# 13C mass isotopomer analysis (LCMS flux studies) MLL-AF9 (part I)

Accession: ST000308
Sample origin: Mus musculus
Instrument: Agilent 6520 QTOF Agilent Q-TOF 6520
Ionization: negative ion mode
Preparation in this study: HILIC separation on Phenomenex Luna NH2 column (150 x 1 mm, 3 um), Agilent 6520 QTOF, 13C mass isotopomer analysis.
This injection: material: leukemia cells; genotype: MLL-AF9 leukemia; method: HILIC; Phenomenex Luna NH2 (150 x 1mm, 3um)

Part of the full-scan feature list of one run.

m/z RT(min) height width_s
260.919 16.10 3.4e3 18
331.917 16.10 2.1e3 21
501.257 16.10 1.8e3 9
261.062 16.10 1.8e3 16
531.262 16.10 1.6e3 5
205.037 16.10 1.5e3 7
486.249 16.10 1.4e3 37
198.954 16.10 1.3e3 13
249.032 16.12 4.3e3 20
330.080 16.12 1.4e3 19
358.152 16.12 1.3e3 10
332.917 16.13 3.5e3 7
274.055 16.13 2.6e3 18
210.931 16.13 2.2e3 24
517.256 16.13 1.6e3 7
670.219 16.13 1.4e3 12
415.177 16.13 1.3e3 11
806.839 16.13 1.3e3 8
248.044 16.15 1.3e3 20
475.182 16.15 1.3e3 8
154.946 16.17 4.2e3 40
304.061 16.17 3.1e3 12
119.033 16.17 1.7e3 44
671.077 16.17 1.5e3 9
717.312 16.17 1.2e3 11
232.923 16.18 4.5e3 21
444.138 16.18 1.3e3 8
631.299 16.18 1.3e3 8
143.046 16.20 1.6e3 9
338.048 16.20 1.4e3 12
821.376 16.20 1.4e3 7
636.255 16.20 1.3e3 5
617.239 16.20 1.3e3 125
554.124 16.22 2.3e3 10
635.249 16.22 1.6e3 24
560.261 16.22 1.4e3 7
421.101 16.23 4.5e3 7
1157.481 16.23 3.8e3 6
578.234 16.23 2.8e3 8
456.164 16.23 2.4e3 7
236.987 16.23 1.4e3 8
115.075 16.25 1.6e3 13
263.004 16.27 5.0e3 18
291.084 16.27 1.9e3 9
311.166 16.27 1.3e3 19
278.920 16.28 1.4e3 7
446.006 16.28 1.4e3 15
444.031 16.28 1.3e3 19
338.887 16.30 2.6e3 29
446.011 16.30 1.5e3 13
408.877 16.32 1.3e3 12
156.934 16.33 5.6e3 21
96.969 16.33 5.2e3 19
454.815 16.33 3.5e3 11
235.912 16.33 3.3e3 17
315.880 16.33 2.9e3 12
336.888 16.33 2.4e3 17
297.868 16.33 2.1e3 13
559.066 16.33 2.0e3 26
435.812 16.33 1.8e3 13
278.861 16.33 1.4e3 7
138.924 16.33 1.4e3 17
574.757 16.33 1.3e3 10
514.781 16.35 3.1e3 10
175.946 16.35 3.0e3 21
316.879 16.35 2.9e3 8
512.791 16.35 2.0e3 11
414.844 16.35 1.4e3 11
436.806 16.37 4.5e3 14
390.865 16.37 3.5e3 9
78.959 16.37 3.0e3 14
316.876 16.37 2.7e3 11
158.925 16.37 2.1e3 14
450.834 16.37 1.8e3 18
496.780 16.37 1.5e3 8
574.747 16.37 1.4e3 8
132.896 16.37 1.3e3 17
392.856 16.38 4.1e3 12
372.855 16.38 3.5e3 14
428.848 16.38 1.9e3 10
452.822 16.38 1.5e3 12
274.871 16.38 1.4e3 8
278.858 16.38 1.3e3 8
352.856 16.40 2.1e3 13
238.902 16.40 1.7e3 13
274.878 16.40 1.7e3 13
196.899 16.40 1.5e3 13
354.850 16.40 1.4e3 16
178.882 16.42 2.0e3 10
253.923 16.42 1.6e3 17
175.042 16.43 4.3e3 90
194.904 16.43 4.3e3 10
135.893 16.43 2.5e3 16
234.006 16.43 1.8e3 12
250.859 16.43 1.6e3 16
832.068 16.48 3.9e3 9
825.742 16.48 2.1e3 10
291.029 16.48 1.6e3 25
708.064 16.48 1.6e3 8
995.689 16.48 1.6e3 10
